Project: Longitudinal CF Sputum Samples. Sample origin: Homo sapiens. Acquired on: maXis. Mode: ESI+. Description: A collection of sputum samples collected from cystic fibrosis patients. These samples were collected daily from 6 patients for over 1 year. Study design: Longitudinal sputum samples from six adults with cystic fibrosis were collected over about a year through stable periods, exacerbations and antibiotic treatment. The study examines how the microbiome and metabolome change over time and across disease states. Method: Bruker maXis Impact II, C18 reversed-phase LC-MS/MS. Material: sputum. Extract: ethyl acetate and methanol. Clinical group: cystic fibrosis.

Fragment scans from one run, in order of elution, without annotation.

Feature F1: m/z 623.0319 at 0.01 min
m/z 351.9565 (I=13)
m/z 393.9652 (I=19)
m/z 413.9761 (I=12)
m/z 455.9843 (I=14)
m/z 475.9924 (I=22)
m/z 477.9890 (I=51)
m/z 478.9986 (I=12)
m/z 540.0026 (I=100)
m/z 558.0143 (I=34)
m/z 623.0270 (I=84)

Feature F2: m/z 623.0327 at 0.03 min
m/z 331.9512 (I=18)
m/z 351.9600 (I=15)
m/z 393.9712 (I=20)
m/z 415.9723 (I=17)
m/z 456.0024 (I=17)
m/z 475.9881 (I=16)
m/z 477.9877 (I=33)
m/z 540.0073 (I=85)
m/z 558.0220 (I=30)
m/z 623.0330 (I=100)

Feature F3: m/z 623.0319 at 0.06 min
m/z 351.9627 (I=9)
m/z 393.9733 (I=22)
m/z 413.9742 (I=19)
m/z 415.9724 (I=16)
m/z 455.9895 (I=19)
m/z 475.9970 (I=12)
m/z 477.9828 (I=45)
m/z 540.0036 (I=96)
m/z 558.0193 (I=28)
m/z 623.0294 (I=100)

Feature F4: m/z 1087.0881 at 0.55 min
m/z 166.0835 (I=14)
m/z 167.0906 (I=8)
m/z 374.1083 (I=5)
m/z 922.0075 (I=100)
m/z 923.0037 (I=23)

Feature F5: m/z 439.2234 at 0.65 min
m/z 110.0714 (I=58)
m/z 129.1026 (I=39)
m/z 143.1195 (I=19)
m/z 199.1045 (I=23)
m/z 215.1373 (I=100)
m/z 227.1045 (I=24)
m/z 352.1981 (I=18)
m/z 354.1697 (I=53)
m/z 354.6744 (I=28)
m/z 396.1528 (I=22)

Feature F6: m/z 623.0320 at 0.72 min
m/z 230.0765 (I=12)
m/z 331.9503 (I=16)
m/z 393.9764 (I=13)
m/z 455.9885 (I=20)
m/z 475.9915 (I=17)
m/z 477.9871 (I=34)
m/z 540.0037 (I=79)
m/z 558.0137 (I=27)
m/z 623.0284 (I=100)

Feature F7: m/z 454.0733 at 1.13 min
m/z 126.0124 (I=7)
m/z 187.1047 (I=8)
m/z 193.9960 (I=7)
m/z 211.0633 (I=15)
m/z 253.0328 (I=7)
m/z 255.0538 (I=100)
m/z 256.0598 (I=25)
m/z 297.0597 (I=9)
m/z 300.1447 (I=8)
m/z 356.1003 (I=13)

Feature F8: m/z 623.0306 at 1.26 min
m/z 331.9583 (I=10)
m/z 353.9508 (I=11)
m/z 393.9693 (I=15)
m/z 413.9853 (I=16)
m/z 455.9949 (I=16)
m/z 475.9889 (I=28)
m/z 477.9959 (I=34)
m/z 540.0064 (I=83)
m/z 558.0138 (I=22)
m/z 623.0318 (I=100)

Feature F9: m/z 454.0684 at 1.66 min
m/z 115.0886 (I=10)
m/z 144.0215 (I=10)
m/z 182.0913 (I=8)
m/z 211.0691 (I=8)
m/z 216.0851 (I=9)
m/z 255.0549 (I=100)
m/z 255.1269 (I=9)
m/z 256.0508 (I=20)
m/z 270.0623 (I=23)
m/z 356.1217 (I=8)

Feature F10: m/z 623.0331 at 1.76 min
m/z 290.9522 (I=6)
m/z 331.9563 (I=19)
m/z 393.9677 (I=10)
m/z 413.9711 (I=8)
m/z 455.9895 (I=15)
m/z 475.9863 (I=17)
m/z 477.9860 (I=20)
m/z 540.0069 (I=61)
m/z 558.0196 (I=20)
m/z 623.0331 (I=100)

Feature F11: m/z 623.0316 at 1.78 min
m/z 331.9561 (I=15)
m/z 351.9615 (I=19)
m/z 413.9751 (I=20)
m/z 415.9710 (I=15)
m/z 455.9814 (I=31)
m/z 475.9900 (I=22)
m/z 477.9937 (I=30)
m/z 540.0051 (I=77)
m/z 558.0201 (I=19)
m/z 623.0286 (I=100)

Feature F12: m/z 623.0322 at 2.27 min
m/z 331.9601 (I=13)
m/z 393.9713 (I=19)
m/z 415.9778 (I=14)
m/z 455.9912 (I=13)
m/z 457.9852 (I=12)
m/z 475.9954 (I=8)
m/z 477.9888 (I=35)
m/z 540.0041 (I=77)
m/z 558.0186 (I=26)
m/z 623.0322 (I=100)

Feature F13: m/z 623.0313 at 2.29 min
m/z 333.9523 (I=18)
m/z 351.9601 (I=17)
m/z 393.9672 (I=22)
m/z 413.9819 (I=20)
m/z 415.9701 (I=16)
m/z 475.9923 (I=19)
m/z 477.9862 (I=35)
m/z 540.0058 (I=96)
m/z 558.0161 (I=38)
m/z 623.0305 (I=100)

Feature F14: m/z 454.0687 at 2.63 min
m/z 110.0764 (I=11)
m/z 130.1085 (I=12)
m/z 152.0572 (I=18)
m/z 154.0370 (I=14)
m/z 155.1202 (I=11)
m/z 209.0454 (I=13)
m/z 211.0793 (I=13)
m/z 253.1134 (I=11)
m/z 255.0547 (I=100)
m/z 270.0608 (I=29)

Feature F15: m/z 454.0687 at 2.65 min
m/z 154.0634 (I=8)
m/z 170.0585 (I=10)
m/z 199.0670 (I=8)
m/z 201.0700 (I=7)
m/z 211.0637 (I=11)
m/z 255.0544 (I=100)
m/z 256.0536 (I=11)
m/z 270.0655 (I=12)
m/z 331.0703 (I=8)
m/z 331.3886 (I=9)

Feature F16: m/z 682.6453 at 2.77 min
m/z 267.1094 (I=20)
m/z 348.1775 (I=27)
m/z 622.0280 (I=21)
m/z 622.7710 (I=20)
m/z 635.3013 (I=23)
m/z 643.9558 (I=58)
m/z 644.6292 (I=20)
m/z 679.3060 (I=27)
m/z 680.2836 (I=46)
m/z 682.6434 (I=100)

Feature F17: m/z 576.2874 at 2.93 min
m/z 110.0731 (I=8)
m/z 203.1060 (I=8)
m/z 229.1120 (I=8)
m/z 229.1559 (I=24)
m/z 243.1331 (I=7)
m/z 321.1780 (I=11)
m/z 330.1643 (I=10)
m/z 348.1643 (I=20)
m/z 419.1820 (I=7)
m/z 576.2855 (I=100)

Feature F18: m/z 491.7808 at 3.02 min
m/z 86.0970 (I=63)
m/z 187.1421 (I=87)
m/z 197.1267 (I=77)
m/z 201.1227 (I=49)
m/z 203.0999 (I=48)
m/z 215.1398 (I=100)
m/z 231.0955 (I=63)
m/z 244.1647 (I=94)
m/z 325.1870 (I=88)
m/z 326.1717 (I=58)

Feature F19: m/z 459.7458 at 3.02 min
m/z 86.0960 (I=34)
m/z 129.1035 (I=39)
m/z 130.0855 (I=41)
m/z 136.0779 (I=24)
m/z 175.1107 (I=31)
m/z 201.1225 (I=44)
m/z 215.1363 (I=100)
m/z 229.1183 (I=30)
m/z 229.1513 (I=25)
m/z 272.1614 (I=40)

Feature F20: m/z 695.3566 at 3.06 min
m/z 215.1438 (I=16)
m/z 279.1387 (I=15)
m/z 481.2102 (I=18)
m/z 481.2589 (I=18)
m/z 482.2103 (I=16)
m/z 686.3569 (I=16)
m/z 692.2886 (I=12)
m/z 692.3334 (I=23)
m/z 693.3654 (I=26)
m/z 695.3582 (I=100)

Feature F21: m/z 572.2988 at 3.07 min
m/z 129.1009 (I=47)
m/z 203.1013 (I=100)
m/z 231.1001 (I=85)
m/z 291.1430 (I=82)
m/z 313.1875 (I=56)
m/z 416.1958 (I=46)
m/z 442.2275 (I=67)
m/z 456.2065 (I=77)
m/z 464.7180 (I=82)
m/z 507.2621 (I=78)

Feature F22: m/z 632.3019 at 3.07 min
m/z 136.0795 (I=23)
m/z 203.1005 (I=100)
m/z 229.1549 (I=28)
m/z 266.1115 (I=37)
m/z 342.1321 (I=27)
m/z 430.1432 (I=33)
m/z 448.2501 (I=30)
m/z 476.2454 (I=45)
m/z 629.3586 (I=24)
m/z 630.3087 (I=20)

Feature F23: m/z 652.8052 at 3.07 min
m/z 129.1009 (I=19)
m/z 147.1114 (I=9)
m/z 201.1238 (I=12)
m/z 203.1085 (I=8)
m/z 226.1191 (I=12)
m/z 355.1576 (I=11)
m/z 589.3260 (I=8)
m/z 643.7904 (I=9)
m/z 651.2758 (I=40)
m/z 652.8003 (I=100)

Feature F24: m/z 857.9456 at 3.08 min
m/z 187.1057 (I=6)
m/z 204.0893 (I=7)
m/z 274.0885 (I=6)
m/z 515.3118 (I=7)
m/z 770.3712 (I=6)
m/z 777.3388 (I=6)
m/z 855.3864 (I=8)
m/z 855.8732 (I=7)
m/z 856.4071 (I=8)
m/z 857.9448 (I=100)

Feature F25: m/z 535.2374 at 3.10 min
m/z 86.0982 (I=35)
m/z 110.0726 (I=31)
m/z 120.0818 (I=43)
m/z 129.1031 (I=31)
m/z 132.1026 (I=29)
m/z 217.0936 (I=26)
m/z 235.1086 (I=100)
m/z 243.1358 (I=47)
m/z 291.1437 (I=62)
m/z 292.1431 (I=25)

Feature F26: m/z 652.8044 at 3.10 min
m/z 129.0988 (I=13)
m/z 201.1239 (I=6)
m/z 229.1150 (I=9)
m/z 243.1293 (I=7)
m/z 430.1342 (I=7)
m/z 456.1703 (I=6)
m/z 572.2906 (I=10)
m/z 644.3099 (I=6)
m/z 651.2819 (I=26)
m/z 652.8035 (I=100)

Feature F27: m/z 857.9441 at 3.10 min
m/z 204.0880 (I=8)
m/z 245.1240 (I=5)
m/z 331.1759 (I=5)
m/z 541.0770 (I=4)
m/z 615.3341 (I=5)
m/z 778.0536 (I=5)
m/z 855.3853 (I=6)
m/z 856.3642 (I=7)
m/z 856.4394 (I=7)
m/z 857.9441 (I=100)

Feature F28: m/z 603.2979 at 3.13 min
m/z 102.0560 (I=38)
m/z 120.0793 (I=38)
m/z 129.1011 (I=38)
m/z 159.0946 (I=36)
m/z 197.1316 (I=25)
m/z 200.1391 (I=49)
m/z 201.1224 (I=100)
m/z 215.1364 (I=37)
m/z 229.1175 (I=32)
m/z 240.1003 (I=28)

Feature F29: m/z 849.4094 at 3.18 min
m/z 204.0849 (I=4)
m/z 348.1636 (I=14)
m/z 371.1561 (I=3)
m/z 502.2541 (I=25)
m/z 503.2604 (I=4)
m/z 560.2360 (I=5)
m/z 561.2464 (I=4)
m/z 808.0060 (I=7)
m/z 831.4060 (I=4)
m/z 849.4081 (I=100)

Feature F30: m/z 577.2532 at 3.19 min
m/z 136.0763 (I=27)
m/z 166.0842 (I=38)
m/z 185.1622 (I=49)
m/z 187.1448 (I=26)
m/z 201.1241 (I=26)
m/z 203.1042 (I=100)
m/z 215.1353 (I=46)
m/z 229.1226 (I=36)
m/z 276.1344 (I=32)
m/z 350.1677 (I=40)
